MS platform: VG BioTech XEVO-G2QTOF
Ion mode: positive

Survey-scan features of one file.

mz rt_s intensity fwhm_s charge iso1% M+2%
169.976 349 5.0e2 2 - - -
158.002 350 4.5e2 4 - - -
128.949 350 4.5e2 1 - - -
184.985 351 3.9e2 1 - - -
130.967 351 3.3e2 1 - - -
512.192 351 4.2e2 1 - - -
485.209 351 4.1e2 1 - - -
153.128 351 3.6e2 3 - - -
1139.343 352 3.8e2 1 - - -
749.143 352 3.3e2 2 - - -
147.931 352 3.0e2 1 - - -
609.099 352 3.3e2 0 - - -
153.126 352 3.7e2 1 - - -
459.173 352 4.9e2 1 - - -
651.190 352 4.9e2 1 1 55 -
612.145 352 3.0e2 2 - - -
591.151 353 4.4e2 2 - - -
651.202 353 7.3e2 2 1 36 -
493.183 353 5.0e2 2 - - -
531.203 353 3.1e2 2 - - -
747.162 353 3.1e2 1 - - -
1121.357 353 7.8e2 3 1 47 -
513.194 353 4.7e2 4 - - -
509.181 353 3.9e2 2 - - -
1022.367 353 4.6e2 1 - - -
531.213 354 5.2e2 1 - - -
1140.392 354 5.8e2 2 - - -
1022.394 354 5.0e2 2 - - -
591.160 354 4.5e2 2 - - -
1121.391 354 3.8e2 1 - - -
651.191 354 8.4e2 1 - - -
527.194 354 3.2e2 1 1 38 -
721.110 354 3.9e2 1 - - -
563.193 354 3.7e2 2 - - -
1039.394 354 7.1e2 3 1 68 -
493.191 354 3.4e2 1 - - -
1217.351 354 4.8e2 1 - - -
513.210 354 3.3e2 1 - - -
1140.367 355 7.3e2 3 1 57 -
747.146 355 8.3e2 2 1 29 51
493.186 355 6.0e2 1 - - -
652.189 355 3.4e2 1 - - -
721.121 355 3.1e2 3 - - -
530.206 355 7.7e2 1 - - -
1140.356 355 4.0e2 2 - - -
1039.375 355 4.0e2 1 - - -
1021.374 355 5.2e2 1 1 91 -
749.128 356 6.9e2 2 1 32 -
748.141 356 3.7e2 2 - - -
1021.406 356 3.1e2 1 - - -
745.135 356 5.0e2 4 1 37 -
1039.415 356 3.6e2 1 - - -
643.377 356 4.9e2 1 - - -
1120.348 356 8.0e2 1 - - -
747.119 356 4.1e2 1 - - -
747.133 357 6.6e2 3 - - -
749.147 357 3.1e2 1 - - -
410.212 357 3.1e2 1 - - -
909.445 357 4.6e2 2 1 59 -
909.457 357 5.1e2 1 - - -
493.182 357 3.2e2 1 - - -
745.124 357 3.1e2 1 - - -
643.390 357 5.7e2 2 - - -
651.187 357 4.0e2 2 - - -
529.210 358 7.6e2 1 - - -
485.201 358 4.4e2 1 - - -
749.114 358 3.3e2 1 - - -
513.210 358 3.2e2 2 - - -
318.678 358 4.8e2 3 - - -
389.191 358 3.2e2 2 - - -
90.506 358 3.2e2 2 - - -
128.951 358 3.4e2 1 - - -
777.368 358 3.1e2 2 - - -
650.205 358 3.3e2 1 1 35 -
163.039 359 3.3e2 4 - - -
563.204 359 6.2e2 1 - - -
190.957 359 3.2e2 1 - - -
600.298 359 4.2e2 1 - - -
169.977 359 3.8e2 4 - - -
564.207 359 3.7e2 1 - - -
128.951 360 3.8e2 1 - - -
564.198 360 6.3e2 2 1 39 -
611.177 360 3.8e2 1 - - -
484.209 360 5.5e2 2 - - -
130.966 361 3.4e2 3 - - -
318.682 361 4.7e2 1 2 44 -
186.955 361 3.0e2 2 - - -
565.151 361 6.6e2 1 1 37 -
572.240 361 4.5e2 1 - - -
324.077 361 3.6e2 1 1 36 -
572.258 361 6.0e2 1 - - -
483.215 361 4.3e2 1 - - -
153.129 361 3.3e2 1 - - -
1017.350 361 4.1e2 1 - - -
493.177 362 6.2e2 2 - - -
1071.379 362 3.4e2 1 - - -
570.232 362 3.6e2 2 - - -
1017.362 362 5.5e2 2 1 77 25
169.980 362 3.4e2 3 - - -
483.204 362 6.7e2 1 - - -
